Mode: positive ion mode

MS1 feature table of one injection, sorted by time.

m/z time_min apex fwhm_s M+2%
630.546 15.68 4.1e1 10 -
498.468 15.68 3.2e1 8 -
600.494 15.68 2.5e1 4 -
617.535 15.68 2.2e1 3 -
649.583 15.68 1.8e1 3 -
182.191 15.68 1.4e1 7 -
678.626 15.69 3.7e1 6 -
607.542 15.69 3.6e1 4 -
101.510 15.69 2.4e1 11 -
927.158 15.69 2.0e1 11 -
512.477 15.69 3.7e1 14 -
643.532 15.69 2.3e1 7 -
484.455 15.69 2.2e1 4 -
537.477 15.70 2.8e1 7 -
284.900 15.70 2.2e1 3 -
657.542 15.70 2.1e1 4 -
671.582 15.70 1.6e1 6 -
895.351 15.70 1.5e1 5 -
500.479 15.70 1.4e1 6 -
492.422 15.70 1.3e1 4 -
548.472 15.71 4.8e1 10 -
648.580 15.71 4.5e1 4 -
605.540 15.71 3.3e1 9 -
670.557 15.71 3.1e1 5 -
526.500 15.72 4.6e1 12 -
548.489 15.72 4.3e1 5 -
633.574 15.72 2.6e1 4 -
338.327 15.73 5.5e1 5 -
536.478 15.73 5.2e1 14 -
660.595 15.73 4.5e1 6 -
883.380 15.73 3.8e1 6 -
522.473 15.73 3.4e1 6 -
609.566 15.73 2.9e1 4 -
651.604 15.73 2.7e1 6 -
884.398 15.73 2.6e1 8 -
583.562 15.73 2.5e1 9 -
498.470 15.73 2.5e1 3 -
601.522 15.73 2.5e1 5 -
617.372 15.73 2.4e1 4 -
496.458 15.73 2.0e1 5 -
483.426 15.73 1.1e1 4 -
510.458 15.74 4.9e1 8 -
618.558 15.74 4.6e1 4 -
603.520 15.74 3.1e1 5 -
600.504 15.74 3.0e1 7 -
583.411 15.74 1.1e1 3 -
662.601 15.75 4.6e1 17 -
567.525 15.75 3.7e1 3 -
555.529 15.75 3.0e1 4 -
441.271 15.75 2.1e1 6 -
720.665 15.75 1.8e1 6 -
667.656 15.75 1.5e1 5 -
756.651 15.75 9.1e0 4 -
524.486 15.75 4.9e1 8 -
678.635 15.75 3.5e1 9 -
649.599 15.75 3.2e1 4 -
542.532 15.75 2.3e1 7 -
484.458 15.75 2.0e1 7 -
138.984 15.75 1.5e1 4 -
585.465 15.75 1.5e1 4 -
729.643 15.75 9.1e0 6 -
540.514 15.76 5.2e1 10 -
690.632 15.76 3.6e1 8 -
313.262 15.76 3.1e1 4 -
529.219 15.77 3.3e1 3 -
226.952 15.77 1.8e1 5 -
543.512 15.77 1.6e1 7 -
632.559 15.78 4.7e1 14 -
591.519 15.78 3.5e1 8 -
659.584 15.78 2.6e1 5 -
245.879 15.78 2.4e1 4 -
643.541 15.78 2.1e1 4 -
549.488 15.78 2.1e1 6 -
144.986 15.79 5.3e1 9 -
597.558 15.79 2.7e1 6 -
142.994 15.79 2.3e1 4 -
102.132 15.79 1.8e1 16 -
679.625 15.79 1.7e1 5 -
716.662 15.79 1.7e1 8 -
582.552 15.80 5.2e1 18 -
644.560 15.80 3.6e1 7 -
553.508 15.80 3.5e1 11 -
614.523 15.80 3.2e1 12 -
598.572 15.80 3.0e1 2 -
520.454 15.80 2.7e1 5 -
702.614 15.80 2.7e1 10 -
704.642 15.80 2.7e1 14 -
698.581 15.80 2.4e1 4 -
568.404 15.80 1.9e1 7 -
223.983 15.80 2.7e1 7 -
625.592 15.80 2.7e1 4 -
642.560 15.80 2.7e1 3 -
684.575 15.80 2.2e1 4 -
393.277 15.80 8.1e0 5 -
556.544 15.81 3.1e1 8 -
529.210 15.81 2.5e1 3 -
532.431 15.81 2.0e1 3 -
182.190 15.81 1.8e1 9 -
521.460 15.81 1.6e1 5 -
602.514 15.82 5.0e1 10 -
610.561 15.82 4.8e1 4 -
441.270 15.82 2.2e1 2 -
587.474 15.82 2.2e1 6 -
494.775 15.82 1.1e1 4 -
683.543 15.82 9.0e0 5 -
551.483 15.83 3.9e1 4 -
706.664 15.83 2.9e1 6 -
575.477 15.83 2.6e1 8 -
470.443 15.83 1.4e1 4 -
536.481 15.84 5.6e1 5 -
658.570 15.84 3.8e1 12 -
567.519 15.84 3.7e1 8 -
644.552 15.84 3.7e1 5 -
862.396 15.84 3.6e1 16 -
511.465 15.84 2.7e1 5 -
547.454 15.84 1.7e1 3 -
565.515 15.85 4.4e1 6 -
142.991 15.85 2.2e1 10 -
588.510 15.86 3.4e1 5 -
609.563 15.86 3.2e1 4 -
637.592 15.86 3.0e1 3 -
645.570 15.86 2.5e1 4 -
112.092 15.86 2.1e1 3 -
514.485 15.86 1.3e1 4 -
157.087 15.86 1.0e1 10 -
638.605 15.86 4.6e1 15 -
548.481 15.86 4.1e1 4 -
645.550 15.86 2.6e1 14 -
667.526 15.86 1.3e1 4 -
579.522 15.87 4.6e1 14 -
522.475 15.87 3.9e1 4 -
510.477 15.87 3.8e1 5 -
498.468 15.87 3.4e1 6 -
614.507 15.87 3.0e1 4 -
656.565 15.87 2.9e1 16 -
642.543 15.87 2.8e1 6 -
525.479 15.87 2.5e1 4 -
480.432 15.87 1.6e1 4 -
598.430 15.87 1.6e1 4 -
499.493 15.87 1.2e1 4 -
610.571 15.88 4.7e1 5 -
485.309 15.88 4.3e1 5 -
644.565 15.88 4.2e1 4 -
593.544 15.88 4.1e1 9 -
243.877 15.88 3.4e1 9 -
702.628 15.88 3.3e1 5 -
577.505 15.88 3.1e1 9 -
338.327 15.88 2.6e1 4 -
506.434 15.88 2.5e1 5 -
572.476 15.88 2.5e1 4 -
573.476 15.88 2.1e1 4 -
559.477 15.88 1.7e1 6 -
540.502 15.89 5.4e1 14 -
651.593 15.89 3.2e1 3 -
583.538 15.89 2.9e1 5 -
561.474 15.89 2.1e1 4 -
621.372 15.89 1.4e1 5 -
508.215 15.89 1.3e1 3 -
674.613 15.90 4.1e1 5 -
635.565 15.90 3.7e1 4 -
539.496 15.90 2.9e1 7 -
542.520 15.90 2.8e1 3 -
663.589 15.90 2.8e1 7 -
698.604 15.90 2.1e1 8 -
170.093 15.90 1.0e1 6 -
591.529 15.91 3.7e1 6 -
496.450 15.91 3.2e1 4 -
527.487 15.91 3.1e1 5 -
541.515 15.91 2.9e1 7 -
884.379 15.91 2.6e1 10 -
657.554 15.91 2.3e1 11 -
487.325 15.91 2.1e1 5 -
558.465 15.91 2.0e1 4 -
720.685 15.91 1.9e1 7 -
682.566 15.91 1.8e1 12 -
967.478 15.91 8.1e0 7 -
498.460 15.91 2.7e1 4 -
694.661 15.91 2.4e1 7 -
549.486 15.91 2.3e1 4 -
685.584 15.91 1.7e1 4 -
600.369 15.91 9.5e0 5 -
553.500 15.92 4.0e1 5 -
686.608 15.92 3.4e1 4 -
699.599 15.92 1.8e1 6 -
383.253 15.92 1.8e1 6 -
668.551 15.92 1.8e1 5 -
581.530 15.93 4.3e1 16 -
548.473 15.93 4.2e1 3 -
609.576 15.93 3.9e1 6 -
534.464 15.93 3.6e1 6 -
586.497 15.93 2.9e1 5 -
273.164 15.93 2.1e1 4 -
664.605 15.94 4.8e1 7 -
512.483 15.94 3.6e1 7 -
145.959 15.94 3.0e1 4 -
569.535 15.94 2.7e1 7 -
555.531 15.94 2.6e1 7 -
129.994 15.94 2.0e1 7 -
484.448 15.94 1.5e1 7 -
744.690 15.94 1.3e1 6 -
